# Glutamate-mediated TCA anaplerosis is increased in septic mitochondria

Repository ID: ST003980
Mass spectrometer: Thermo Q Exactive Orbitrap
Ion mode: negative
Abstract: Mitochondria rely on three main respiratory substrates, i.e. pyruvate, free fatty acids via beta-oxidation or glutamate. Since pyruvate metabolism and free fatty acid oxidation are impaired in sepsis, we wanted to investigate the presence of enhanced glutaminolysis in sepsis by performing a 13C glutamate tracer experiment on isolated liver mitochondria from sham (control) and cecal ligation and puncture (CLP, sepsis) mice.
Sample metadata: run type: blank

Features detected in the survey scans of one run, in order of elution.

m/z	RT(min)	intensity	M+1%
213.114	26.59	1.5e5	-
213.075	26.61	1.3e5	-
342.266	26.62	9.5e5	-
243.161	26.63	2.3e6	15
383.293	26.63	3.0e5	-
334.224	26.63	2.7e5	-
424.269	26.63	1.8e5	-
296.224	26.63	1.5e5	-
340.287	26.63	1.2e5	-
223.029	26.64	1.4e6	-
127.002	26.64	1.4e6	-
265.143	26.64	6.9e5	15
300.238	26.64	6.9e5	-
254.141	26.64	1.8e5	-
347.146	26.64	1.6e5	-
274.105	26.64	1.3e5	-
187.134	26.65	1.6e6	-
270.245	26.65	4.1e5	17
597.414	26.65	2.9e5	25
385.009	26.65	1.6e5	-
366.191	26.65	1.4e5	-
380.207	26.66	3.0e6	17
462.210	26.66	6.7e5	24
314.198	26.66	5.5e5	23
225.150	26.66	2.3e5	-
619.395	26.66	1.3e5	-
295.204	26.68	7.2e5	14
411.288	26.68	2.7e5	-
386.270	26.68	1.3e5	-
213.075	26.68	1.3e5	-
362.256	26.69	1.8e5	-
188.138	26.69	1.4e5	-
280.180	26.69	1.4e5	-
164.108	26.69	1.2e5	-
467.276	26.70	3.9e5	25
425.340	26.70	1.5e5	-
354.229	26.71	1.4e5	-
201.150	26.72	1.5e5	-
155.108	26.73	2.4e5	-
207.140	26.76	6.8e5	-
227.166	26.76	3.9e5	-
253.193	26.76	2.7e5	-
143.035	26.77	1.4e5	-
309.219	26.78	7.4e5	18
154.064	26.79	2.3e5	-
239.177	26.79	1.3e5	-
401.340	26.80	1.3e6	24
167.144	26.80	8.0e5	11
381.238	26.80	5.5e5	24
297.048	26.80	2.4e5	-
301.218	26.80	1.6e5	-
194.156	26.81	3.1e6	13
383.256	26.81	1.4e6	21
280.193	26.81	1.2e6	17
225.162	26.81	7.7e5	14
302.190	26.81	4.6e5	24
377.295	26.81	2.4e5	-
209.155	26.81	2.1e5	-
272.188	26.82	5.2e5	-
223.135	26.82	2.0e5	-
463.242	26.82	1.5e5	-
303.230	26.82	1.3e5	-
343.233	26.83	3.3e5	-
99.007	26.84	2.5e5	-
239.068	26.85	1.0e6	9
320.182	26.85	1.9e5	-
261.150	26.85	1.4e5	-
142.124	26.86	1.5e6	8
318.981	26.86	4.9e5	-
362.970	26.86	2.4e5	-
214.146	26.86	2.3e5	-
283.105	26.86	2.1e5	-
312.219	26.86	1.7e5	-
367.261	26.87	3.6e5	26
324.180	26.87	3.3e5	18
377.277	26.87	1.2e5	-
339.302	26.88	2.3e6	19
406.184	26.88	3.2e5	-
378.188	26.88	1.2e5	-
399.324	26.88	1.6e6	-
353.245	26.89	9.9e5	24
256.193	26.89	9.5e5	16
375.279	26.89	3.9e5	25
345.016	26.90	6.8e5	-
251.166	26.90	3.6e5	18
345.277	26.90	2.6e5	-
196.098	26.90	2.2e5	-
192.116	26.90	2.1e5	-
361.164	26.90	1.3e5	-
375.180	26.91	2.6e6	20
220.147	26.91	2.2e6	15
457.183	26.91	5.0e5	22
277.029	26.91	2.3e5	-
143.992	26.91	2.1e5	-
235.135	26.91	1.7e5	-
587.361	26.91	1.2e5	-
312.292	26.92	1.6e6	22
378.251	26.92	1.6e5	-
329.153	26.92	1.5e5	-
270.208	26.92	1.4e5	-
296.188	26.93	5.2e5	-
312.183	26.93	4.0e5	17
254.177	26.93	3.6e5	-
353.282	26.93	3.1e5	-
310.203	26.93	2.7e5	-
167.108	26.93	2.4e5	-
239.166	26.93	2.2e5	-
394.295	26.94	1.5e5	-
155.108	26.96	4.1e5	-
299.187	26.96	2.6e5	-
317.022	26.96	2.1e5	-
171.028	26.96	1.8e5	-
191.108	26.96	1.8e5	-
374.246	26.97	8.3e5	19
246.982	26.97	3.2e5	-
395.329	26.97	3.0e5	25
264.198	26.97	2.8e5	-
367.298	26.97	2.3e5	26
127.077	26.97	2.1e5	-
368.318	26.97	1.6e5	-
434.268	26.98	2.4e5	27
306.245	26.98	1.5e5	-
318.185	27.00	5.0e5	-
309.172	27.00	3.8e5	20
227.130	27.00	3.4e5	-
320.182	27.00	1.5e5	-
238.182	27.01	1.4e5	-
338.235	27.02	1.4e5	-
342.229	27.03	3.1e6	20
266.177	27.03	1.0e6	17
442.319	27.03	1.3e5	-
343.261	27.04	2.8e6	18
283.240	27.04	1.4e6	15
251.052	27.04	2.2e5	-
319.217	27.05	4.8e5	19
196.171	27.05	2.2e5	-
239.130	27.07	3.1e6	14
321.133	27.07	2.5e5	-
195.140	27.08	2.8e6	12
154.064	27.08	2.2e5	-
116.973	27.08	2.1e5	-
325.251	27.09	2.2e5	-
328.214	27.10	2.7e5	-
96.960	27.11	1.2e6	-
284.188	27.11	1.8e5	-
336.196	27.11	1.5e5	-
411.288	27.12	2.5e5	-
223.135	27.12	2.5e5	-
372.219	27.12	1.8e5	-
407.257	27.12	1.3e5	-
241.145	27.13	3.7e5	-
461.304	27.13	1.7e5	-
242.119	27.13	1.5e5	-
142.124	27.14	7.4e5	12
281.149	27.14	1.7e5	-
213.075	27.14	1.5e5	-
511.377	27.14	1.3e5	-
372.277	27.14	1.3e5	-
320.201	27.15	2.0e6	17
269.188	27.15	1.5e6	13
227.177	27.15	1.0e6	-
183.139	27.15	8.1e5	10
284.224	27.15	8.1e5	22
100.077	27.15	5.5e5	-
444.334	27.15	2.8e5	31
305.165	27.15	2.7e5	-
278.177	27.15	2.6e5	-
294.172	27.15	2.6e5	-
388.272	27.15	1.6e5	-
270.172	27.15	1.6e5	-
568.497	27.15	1.5e5	-
165.129	27.15	1.4e5	-
499.413	27.15	1.4e5	-
183.187	27.16	1.2e6	11
309.180	27.16	1.0e6	17
330.230	27.16	4.2e5	-
512.409	27.16	4.1e5	30
384.244	27.16	2.4e5	-
241.193	27.16	2.3e5	-
697.539	27.16	2.1e5	50
508.377	27.16	1.8e5	-
429.298	27.16	1.5e5	-
181.171	27.17	3.7e5	-
391.184	27.17	2.8e5	-
171.151	27.17	2.2e5	-
234.151	27.17	1.7e5	-
339.230	27.17	1.2e5	-
181.010	27.18	5.1e5	-
303.006	27.18	2.8e5	-
228.180	27.18	1.3e5	-
373.047	27.19	1.2e5	-
399.324	27.19	2.1e6	25
298.164	27.19	7.9e5	12
428.315	27.19	2.0e5	-
501.392	27.19	1.8e5	-
236.130	27.19	1.7e5	-
411.263	27.19	1.4e5	-
362.256	27.19	1.3e5	-
216.161	27.20	6.4e5	14
380.168	27.21	3.2e5	-
299.235	27.22	1.7e6	18
259.186	27.22	1.3e5	-
353.245	27.23	2.1e6	20
280.193	27.23	1.9e6	17
375.279	27.23	4.2e5	-
219.124	27.23	1.2e5	-
502.416	27.23	1.2e5	-
401.340	27.24	1.6e6	23
377.295	27.24	2.8e5	-
435.249	27.24	2.1e5	-
381.238	27.24	2.0e5	-
176.145	27.24	1.4e5	-
358.164	27.24	1.3e5	-
350.235	27.24	1.3e5	-
368.293	27.24	1.3e5	-
237.150	27.25	1.8e6	14
276.161	27.25	1.2e6	20
232.171	27.25	1.7e5	-
526.461	27.27	3.7e5	-
348.219	27.29	1.1e6	22
367.261	27.29	4.0e5	-
304.229	27.29	3.7e5	25
302.190	27.29	3.6e5	17
207.103	27.29	1.9e5	-
236.166	27.29	1.8e5	-
214.146	27.29	1.7e5	-
140.108	27.30	3.0e6	9
266.213	27.30	2.4e6	16
326.235	27.30	2.0e6	20
194.156	27.30	1.4e6	12
309.172	27.30	5.9e5	18
280.120	27.30	2.7e5	-
165.979	27.30	1.3e5	-
235.018	27.31	1.9e5	-
399.288	27.33	1.5e5	-
213.075	27.33	1.2e5	-
157.124	27.34	2.6e6	10
239.127	27.34	4.5e5	-
300.219	27.34	2.9e5	-
249.148	27.34	1.4e5	-
227.166	27.35	2.7e6	13
341.245	27.35	7.7e5	19
259.192	27.35	1.3e5	-
194.918	27.35	1.2e5	-
281.224	27.36	1.7e6	18
306.208	27.36	4.7e5	26
342.302	27.36	1.8e5	-
211.182	27.36	1.2e5	-
406.184	27.37	1.4e5	-
324.180	27.38	1.9e5	-
182.155	27.38	1.3e5	-
317.201	27.38	1.3e5	-
315.230	27.39	2.2e5	-
466.440	27.39	1.9e5	-
338.196	27.39	1.3e5	-
256.193	27.40	2.0e6	13
527.464	27.41	1.4e5	-
141.020	27.41	1.4e5	-
325.251	27.41	1.2e5	-
312.292	27.42	6.0e5	22
396.277	27.42	2.7e5	-
225.150	27.42	1.9e5	-
297.219	27.43	2.8e5	-
273.219	27.45	1.3e5	-
213.198	27.46	1.3e5	-
362.246	27.47	6.0e5	22
296.188	27.47	1.6e5	-
270.208	27.48	3.8e5	-
395.293	27.48	1.2e5	-
295.240	27.49	1.3e6	18
337.287	27.49	2.3e5	-
229.182	27.49	2.3e5	-
213.075	27.49	1.5e5	-
419.293	27.51	3.7e5	25
415.319	27.51	1.7e5	-
290.198	27.52	5.4e5	17
115.077	27.52	2.2e5	-
372.219	27.52	2.2e5	-
257.177	27.53	7.1e5	15
279.159	27.53	1.5e5	-
125.097	27.54	2.0e6	9
300.219	27.54	4.3e5	17
251.143	27.54	1.8e5	-
213.075	27.54	1.4e5	-
411.288	27.54	1.4e5	-
265.182	27.55	2.6e5	-
309.219	27.55	2.0e5	-
220.135	27.55	1.3e5	-
142.124	27.57	6.7e5	11
321.256	27.57	3.2e5	26
243.161	27.58	1.3e6	13
355.225	27.58	1.7e5	-
325.164	27.58	1.6e5	-
350.196	27.60	3.1e5	-
201.150	27.61	4.7e5	11
268.193	27.62	1.4e6	17
395.329	27.62	7.4e5	28
407.199	27.62	5.0e5	21
249.150	27.63	6.5e5	17
128.108	27.63	5.5e5	-
256.229	27.63	2.1e5	-
435.249	27.63	2.0e5	-
531.268	27.64	9.9e5	22
757.509	27.64	3.1e5	39
279.209	27.64	2.7e5	-
263.214	27.64	2.5e5	-
471.247	27.64	2.2e5	-
735.527	27.65	7.8e5	45
368.259	27.65	3.5e5	-
452.239	27.65	1.7e5	-
549.353	27.65	1.6e5	-
493.291	27.65	1.2e5	-
219.124	27.66	6.0e5	-
297.219	27.66	4.5e5	22
699.535	27.66	4.3e5	48
143.072	27.66	3.7e5	-
430.257	27.66	2.7e5	-
312.219	27.66	2.2e5	-
403.238	27.66	1.3e5	-
242.141	27.67	4.7e5	15
245.188	27.67	3.7e5	-
248.081	27.67	1.6e5	-
213.075	27.67	1.4e5	-
321.130	27.69	1.0e6	12
263.166	27.69	5.6e5	19
367.274	27.69	2.3e5	-
419.240	27.69	1.4e5	-
225.111	27.69	1.2e5	-
361.123	27.69	1.2e5	-
169.087	27.70	1.5e6	12
295.203	27.70	7.2e5	17
219.176	27.70	2.1e5	-
334.180	27.71	1.8e5	-
141.020	27.71	1.4e5	-
403.134	27.71	1.2e5	-
339.164	27.71	1.2e5	-
370.203	27.72	1.7e5	-
417.277	27.72	1.3e5	-
311.170	27.73	2.5e5	-
184.171	27.73	1.6e5	-
490.314	27.75	3.4e5	29
207.140	27.75	1.3e5	-
408.311	27.76	1.4e6	23
321.172	27.76	7.2e5	18
658.582	27.76	2.0e5	46
278.177	27.77	1.2e6	17
222.151	27.77	2.9e5	-
349.250	27.77	2.5e5	24
237.138	27.77	1.5e5	-
197.098	27.78	6.7e5	16
194.083	27.78	2.8e5	-
213.075	27.79	1.5e5	-
218.987	27.79	1.5e5	-
365.268	27.80	7.7e5	-
241.182	27.80	4.2e5	-
360.240	27.80	2.5e5	-
251.166	27.80	2.4e5	-
352.214	27.80	1.7e5	-
359.235	27.81	2.4e5	-
370.261	27.81	1.7e5	-
447.136	27.82	1.9e5	-
361.032	27.82	1.5e5	-
300.219	27.83	4.8e5	17
299.235	27.84	1.7e6	17
169.124	27.85	2.6e5	-
239.060	27.86	2.7e5	-
299.082	27.86	2.2e5	-
324.292	27.87	3.9e5	20
269.213	27.87	2.0e5	-
447.272	27.87	1.8e5	-
204.971	27.87	1.6e5	-
275.011	27.87	1.2e5	-
283.204	27.88	1.7e5	-
281.177	27.88	1.7e5	-
235.135	27.89	2.5e6	14
263.166	27.89	3.1e5	-
213.075	27.89	1.4e5	-
123.012	27.89	1.3e5	-
354.229	27.89	1.2e5	-
227.214	27.90	5.6e5	15
198.150	27.90	1.8e5	-
365.246	27.90	1.5e5	-
425.104	27.90	1.2e5	-
329.245	27.91	4.7e5	-
270.208	27.91	4.0e5	21
343.213	27.91	2.7e5	21
335.271	27.91	2.0e5	-
238.182	27.91	1.8e5	-
323.271	27.91	1.2e5	-
235.138	27.92	1.6e5	-
281.188	27.92	1.3e5	-
211.135	27.94	6.5e5	-
351.182	27.94	2.0e5	-
262.182	27.94	1.4e5	-
252.161	27.94	1.3e5	-
381.277	27.94	1.3e5	-
341.318	27.96	2.5e5	-
366.272	27.96	1.8e5	-
419.293	27.97	5.2e5	30
213.075	27.97	1.3e5	-
